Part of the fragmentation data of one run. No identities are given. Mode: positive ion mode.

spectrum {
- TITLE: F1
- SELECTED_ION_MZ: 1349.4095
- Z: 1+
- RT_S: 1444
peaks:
631.6394 : 41
640.6091 : 64
693.9323 : 64
729.7629 : 47
746.5044 : 52
780.6870 : 73
845.6733 : 45
861.3450 : 76
898.9380 : 56
1100.2982 : 50
1111.9434 : 62
1114.5719 : 74
1146.2975 : 64
1178.2308 : 42
1229.9370 : 41
1262.1230 : 70
1290.7748 : 73
1291.8005 : 100
1302.0444 : 61
1306.7776 : 78
1314.9924 : 59
1332.2736 : 44
}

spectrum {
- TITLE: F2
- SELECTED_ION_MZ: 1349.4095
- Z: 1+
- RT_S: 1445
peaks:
555.3077 : 33
620.3375 : 24
670.9959 : 22
709.6281 : 32
825.4512 : 26
900.7452 : 21
951.9326 : 20
984.0194 : 20
986.7250 : 37
1014.9961 : 21
1047.8031 : 40
1095.1816 : 20
1102.0387 : 40
1119.6960 : 33
1171.2903 : 22
1248.7159 : 39
1261.2444 : 23
1264.9476 : 27
1288.9343 : 41
1301.9917 : 19
1313.9559 : 24
1332.0631 : 100
}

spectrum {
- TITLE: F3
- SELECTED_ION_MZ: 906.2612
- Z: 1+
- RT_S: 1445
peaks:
147.0661 : 9
149.0454 : 43
167.0560 : 7
207.0330 : 9
221.0852 : 66
225.0438 : 37
239.0956 : 25
266.9999 : 11
281.0520 : 46
285.0105 : 26
295.1041 : 4
299.0627 : 38
326.9666 : 5
341.0191 : 71
344.9778 : 8
355.0713 : 100
359.0296 : 66
400.9863 : 19
415.0380 : 20
418.9968 : 6
429.0902 : 32
475.0045 : 6
}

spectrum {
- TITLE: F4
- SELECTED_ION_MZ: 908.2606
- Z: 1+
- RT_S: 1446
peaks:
149.0452 : 70
221.0850 : 89
222.0856 : 19
225.0434 : 52
239.0953 : 35
281.0517 : 53
282.0525 : 21
285.0098 : 35
299.0624 : 47
300.0626 : 17
341.0186 : 71
342.0183 : 31
343.0170 : 36
355.0709 : 100
356.0717 : 47
357.0686 : 50
359.0292 : 71
360.0296 : 31
361.0269 : 30
429.0899 : 26
430.0905 : 17
431.0885 : 23
}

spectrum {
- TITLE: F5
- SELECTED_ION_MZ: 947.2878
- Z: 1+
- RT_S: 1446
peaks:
574.5710 : 17
662.6147 : 19
663.5869 : 16
708.5023 : 19
717.2980 : 21
777.7862 : 15
816.6445 : 17
817.7238 : 18
844.4560 : 16
864.7354 : 83
865.8064 : 16
886.6857 : 28
887.7047 : 45
888.5389 : 21
889.7473 : 23
897.7019 : 17
903.7578 : 15
911.6882 : 39
921.5684 : 21
928.8518 : 100
929.8093 : 81
930.8406 : 34
}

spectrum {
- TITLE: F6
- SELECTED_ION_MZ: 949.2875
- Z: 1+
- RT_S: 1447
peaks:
559.5573 : 7
562.7463 : 7
659.6448 : 7
689.6862 : 7
733.5796 : 7
789.7358 : 9
811.7960 : 9
837.8199 : 14
861.7930 : 8
863.8299 : 100
864.8311 : 60
867.8452 : 8
888.7215 : 16
889.6411 : 10
890.6945 : 18
896.0314 : 8
910.8157 : 10
912.8821 : 17
913.8839 : 13
931.0297 : 19
931.8602 : 26
932.6799 : 9
}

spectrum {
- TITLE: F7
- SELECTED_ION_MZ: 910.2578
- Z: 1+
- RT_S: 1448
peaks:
149.0451 : 83
221.0848 : 89
222.0852 : 31
223.0814 : 44
225.0433 : 48
239.0951 : 29
281.0517 : 52
283.0489 : 38
285.0100 : 30
299.0622 : 33
301.0598 : 33
341.0181 : 44
342.0183 : 39
343.0163 : 72
355.0707 : 59
356.0708 : 57
357.0689 : 100
358.0673 : 30
359.0301 : 47
360.0290 : 32
361.0268 : 67
431.0880 : 32
}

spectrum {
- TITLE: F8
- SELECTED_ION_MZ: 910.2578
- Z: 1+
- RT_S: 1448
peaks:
267.0504 : 5
281.0679 : 6
282.0570 : 4
283.1231 : 6
341.1084 : 8
342.0939 : 7
343.0504 : 16
344.0505 : 7
355.1100 : 30
356.1212 : 23
357.1059 : 43
358.0984 : 16
359.1157 : 9
429.1168 : 37
430.1254 : 43
431.1347 : 100
432.1404 : 44
433.1450 : 34
505.2794 : 4
506.2166 : 4
892.3896 : 6
893.3247 : 10
}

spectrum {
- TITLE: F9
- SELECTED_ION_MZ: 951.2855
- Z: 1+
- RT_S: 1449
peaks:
548.4482 : 29
572.4868 : 20
573.2699 : 16
617.3587 : 27
635.7478 : 16
639.3857 : 18
668.7943 : 23
684.7032 : 23
812.9156 : 28
837.8815 : 31
857.6390 : 30
863.1286 : 38
885.6926 : 21
890.8306 : 27
892.6152 : 32
909.3364 : 17
914.8332 : 26
922.4434 : 27
924.4804 : 43
933.5884 : 100
934.7970 : 25
943.0912 : 16
}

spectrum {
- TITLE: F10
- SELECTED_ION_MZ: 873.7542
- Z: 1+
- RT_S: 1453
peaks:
526.4306 : 8
557.3423 : 11
599.5308 : 21
615.5442 : 8
617.4151 : 7
633.9833 : 19
635.3663 : 71
689.8932 : 25
690.6478 : 39
705.4340 : 7
813.1293 : 14
813.8665 : 14
814.6937 : 43
815.7892 : 22
828.9866 : 8
837.7023 : 54
838.8710 : 10
839.7457 : 17
844.6509 : 9
855.5073 : 100
856.6429 : 61
865.3217 : 16
}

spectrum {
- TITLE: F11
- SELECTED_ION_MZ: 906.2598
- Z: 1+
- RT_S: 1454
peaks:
147.0661 : 9
149.0453 : 46
167.0557 : 7
184.0739 : 25
207.0331 : 11
221.0851 : 71
225.0437 : 40
239.0956 : 23
267.0002 : 10
281.0518 : 46
285.0103 : 25
299.0626 : 41
326.9672 : 4
341.0190 : 75
344.9778 : 8
355.0712 : 100
359.0296 : 69
400.9860 : 17
415.0379 : 19
418.9950 : 6
429.0900 : 33
475.0060 : 5
}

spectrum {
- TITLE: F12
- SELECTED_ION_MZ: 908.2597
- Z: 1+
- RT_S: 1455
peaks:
149.0453 : 64
221.0849 : 91
222.0847 : 17
225.0433 : 52
239.0962 : 31
281.0511 : 56
282.0521 : 18
285.0105 : 33
299.0629 : 46
300.0628 : 17
341.0186 : 77
342.0189 : 31
343.0167 : 41
355.0710 : 100
356.0706 : 53
357.0684 : 50
359.0296 : 67
360.0304 : 29
361.0276 : 34
417.0366 : 17
429.0906 : 29
431.0900 : 23
}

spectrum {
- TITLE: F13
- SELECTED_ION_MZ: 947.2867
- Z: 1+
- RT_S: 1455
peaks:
645.4661 : 2
708.4796 : 6
815.8109 : 100
837.8687 : 5
838.7825 : 2
886.5778 : 2
887.8004 : 2
928.7097 : 5
929.7479 : 4
}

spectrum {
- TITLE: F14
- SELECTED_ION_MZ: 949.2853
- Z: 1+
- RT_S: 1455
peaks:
677.7964 : 25
678.7716 : 21
731.7534 : 18
741.9899 : 18
760.7565 : 27
816.9183 : 67
817.9496 : 37
837.7697 : 65
839.0005 : 79
887.3245 : 19
889.7906 : 45
890.8361 : 48
912.1693 : 19
913.0986 : 20
914.9572 : 37
917.2611 : 35
918.9607 : 58
920.7111 : 24
922.3400 : 41
930.9008 : 61
932.0369 : 100
932.8443 : 55
}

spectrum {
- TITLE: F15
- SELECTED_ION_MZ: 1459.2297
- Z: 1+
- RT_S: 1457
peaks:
645.5420 : 12
839.2731 : 11
938.3257 : 9
1072.0968 : 11
1072.8563 : 14
1147.0010 : 15
1160.0151 : 10
1234.8250 : 52
1235.5742 : 14
1249.1096 : 74
1323.0824 : 100
1336.1844 : 21
1337.1982 : 75
1353.1123 : 12
1395.7970 : 13
1400.2744 : 9
1411.0685 : 74
1425.3027 : 70
1426.3470 : 20
1427.2601 : 39
1442.4868 : 18
1443.3944 : 18
}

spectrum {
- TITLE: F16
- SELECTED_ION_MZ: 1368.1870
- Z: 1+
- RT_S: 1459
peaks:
1160.2480 : 2
1174.2786 : 4
1248.1042 : 29
1262.4247 : 2
1334.7053 : 3
1335.6533 : 24
1336.2811 : 100
1336.9429 : 3
1352.0100 : 15
}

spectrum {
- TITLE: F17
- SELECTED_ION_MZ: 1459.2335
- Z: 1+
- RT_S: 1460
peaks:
1146.1576 : 4
1159.1949 : 5
1160.0564 : 9
1174.1583 : 4
1233.1501 : 6
1234.1271 : 26
1247.3586 : 14
1248.1351 : 34
1261.5610 : 4
1262.3116 : 9
1321.4144 : 17
1322.1621 : 67
1335.6532 : 67
1336.2604 : 100
1351.3898 : 14
1352.1748 : 25
1410.0614 : 79
1423.5571 : 9
1424.2765 : 27
1426.3209 : 19
1441.2017 : 5
1442.3234 : 9
}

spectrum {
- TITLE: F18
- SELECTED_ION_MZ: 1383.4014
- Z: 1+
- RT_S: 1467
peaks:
341.0863 : 10
355.1283 : 27
356.2289 : 13
357.1416 : 14
417.2069 : 9
429.0597 : 37
430.1887 : 14
431.2886 : 10
503.1427 : 29
504.1660 : 7
505.2003 : 8
1252.2961 : 6
1282.1287 : 9
1310.4941 : 8
1319.0315 : 12
1332.9817 : 11
1334.3186 : 38
1335.4456 : 100
1345.4761 : 10
1348.4336 : 21
1349.5996 : 18
1366.1654 : 12
}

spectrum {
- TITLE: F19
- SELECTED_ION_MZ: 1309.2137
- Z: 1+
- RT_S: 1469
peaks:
1101.1512 : 6
1115.2599 : 5
1188.2742 : 5
1189.2238 : 27
1277.0933 : 100
1277.9348 : 3
1292.5520 : 7
1293.2628 : 17
}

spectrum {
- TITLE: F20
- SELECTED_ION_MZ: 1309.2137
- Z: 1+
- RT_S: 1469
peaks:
1100.1613 : 7
1114.0928 : 5
1187.0919 : 5
1188.1239 : 30
1202.1626 : 2
1274.7963 : 3
1276.1116 : 100
1291.5393 : 6
1292.2964 : 20
}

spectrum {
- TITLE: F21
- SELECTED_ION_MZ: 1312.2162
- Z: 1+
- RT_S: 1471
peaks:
1101.2932 : 3
1102.2554 : 3
1103.1545 : 6
1116.4744 : 3
1117.2982 : 4
1189.1849 : 4
1190.2968 : 12
1191.2451 : 41
1205.1693 : 2
1277.8369 : 5
1279.1432 : 100
1295.0558 : 31
}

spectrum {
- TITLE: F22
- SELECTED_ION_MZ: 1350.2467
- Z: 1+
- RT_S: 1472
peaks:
729.1846 : 23
780.7413 : 17
829.9053 : 19
839.6797 : 17
902.6322 : 20
928.7335 : 22
1108.7645 : 26
1159.0813 : 18
1162.8099 : 24
1167.3024 : 17
1175.3921 : 38
1231.2399 : 21
1247.1025 : 24
1262.3010 : 40
1263.3383 : 42
1266.2095 : 100
1302.0688 : 19
1315.3458 : 21
1316.1587 : 42
1320.1033 : 30
1333.0341 : 48
1334.1522 : 41
}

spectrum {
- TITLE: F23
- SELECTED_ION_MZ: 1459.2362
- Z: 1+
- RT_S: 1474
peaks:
781.4647 : 22
879.8046 : 16
1087.0826 : 25
1098.3569 : 26
1147.0171 : 15
1161.1965 : 23
1235.2345 : 68
1238.1304 : 20
1249.2966 : 52
1322.6404 : 18
1323.2976 : 100
1336.3831 : 15
1337.2582 : 47
1339.0118 : 36
1352.4724 : 14
1411.2557 : 78
1424.1692 : 19
1425.4226 : 70
1427.2883 : 24
1431.0294 : 15
1442.0505 : 27
1443.2209 : 26
}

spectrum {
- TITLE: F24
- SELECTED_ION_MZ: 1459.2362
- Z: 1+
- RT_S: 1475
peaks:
1160.1929 : 4
1233.2279 : 4
1234.2224 : 10
1247.1785 : 6
1248.1744 : 19
1262.2904 : 7
1321.0891 : 7
1322.2834 : 32
1335.0958 : 17
1336.1812 : 100
1337.0894 : 5
1350.6283 : 4
1351.7168 : 15
1352.3817 : 30
1409.5239 : 8
1410.2148 : 26
1423.7186 : 17
1424.3601 : 27
1425.4852 : 6
1426.3263 : 7
1441.3672 : 5
1442.2749 : 14
}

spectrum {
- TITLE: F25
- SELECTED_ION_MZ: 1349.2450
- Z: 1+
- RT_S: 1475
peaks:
842.2462 : 32
852.9711 : 42
922.8142 : 44
939.2142 : 33
1025.8076 : 35
1119.9796 : 38
1182.3862 : 31
1187.8314 : 32
1214.0800 : 36
1220.2697 : 61
1262.1866 : 57
1264.5665 : 49
1269.8638 : 40
1281.9590 : 33
1288.1127 : 34
1290.8376 : 55
1300.3209 : 34
1305.1940 : 49
1307.1487 : 35
1314.9875 : 50
1332.0056 : 100
1332.9901 : 92
}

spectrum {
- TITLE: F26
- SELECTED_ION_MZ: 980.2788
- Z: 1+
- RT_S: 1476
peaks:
147.0660 : 17
149.0452 : 76
167.0557 : 13
207.0330 : 14
221.0849 : 92
225.0435 : 58
239.0954 : 33
266.9994 : 14
281.0517 : 100
285.0102 : 34
295.1039 : 5
299.0624 : 77
326.9668 : 11
341.0186 : 90
344.9771 : 17
355.0709 : 93
359.0292 : 82
400.9857 : 16
415.0375 : 47
418.9967 : 5
429.0895 : 25
475.0049 : 9
}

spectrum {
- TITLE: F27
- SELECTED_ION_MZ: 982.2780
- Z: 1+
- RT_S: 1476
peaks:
149.0452 : 98
221.0849 : 100
225.0436 : 71
239.0956 : 35
281.0516 : 84
282.0515 : 32
283.0495 : 23
285.0102 : 30
299.0624 : 72
300.0632 : 28
301.0600 : 23
341.0187 : 74
342.0191 : 33
343.0166 : 28
355.0707 : 73
356.0719 : 39
357.0684 : 30
359.0291 : 71
360.0293 : 28
361.0278 : 25
415.0372 : 32
417.0356 : 25
}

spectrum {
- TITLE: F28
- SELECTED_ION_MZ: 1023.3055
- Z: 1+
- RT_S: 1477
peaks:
439.2543 : 25
465.0761 : 24
658.8449 : 24
680.7575 : 21
841.0920 : 23
845.2644 : 27
865.8178 : 21
893.8533 : 41
905.6508 : 26
936.2813 : 25
937.2982 : 40
938.8138 : 23
949.2687 : 39
951.7685 : 25
962.6267 : 73
963.8923 : 43
965.8404 : 35
985.9448 : 29
987.1564 : 66
995.6014 : 34
1004.8509 : 100
1005.9705 : 50
}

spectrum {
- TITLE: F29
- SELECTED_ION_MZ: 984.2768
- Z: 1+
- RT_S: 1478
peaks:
266.9798 : 14
281.0327 : 56
282.0577 : 30
283.0620 : 52
299.0434 : 14
301.0671 : 14
341.0444 : 18
343.1090 : 25
355.1050 : 32
356.0988 : 25
357.0581 : 35
429.0877 : 51
430.1299 : 58
431.1025 : 100
432.0991 : 39
433.0886 : 31
503.0472 : 32
504.1718 : 40
505.1612 : 78
506.1462 : 46
507.2091 : 37
967.3625 : 24
}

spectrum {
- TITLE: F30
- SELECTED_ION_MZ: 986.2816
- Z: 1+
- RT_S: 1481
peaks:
281.0310 : 36
282.0246 : 36
283.0238 : 66
284.0295 : 26
285.0462 : 22
342.9891 : 33
355.0441 : 24
356.0870 : 29
357.0748 : 52
358.0539 : 32
359.0564 : 31
429.0931 : 28
430.1406 : 47
431.1015 : 100
432.0886 : 70
433.0899 : 68
434.0612 : 26
505.1475 : 61
506.1348 : 71
507.1130 : 76
508.1207 : 32
969.2889 : 42
}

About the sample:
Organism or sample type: Homo sapiens
MS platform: LTQ Velos ETD
Material: blood plasma
Method: LC-MS/MS lipidomics positive mode
Clinical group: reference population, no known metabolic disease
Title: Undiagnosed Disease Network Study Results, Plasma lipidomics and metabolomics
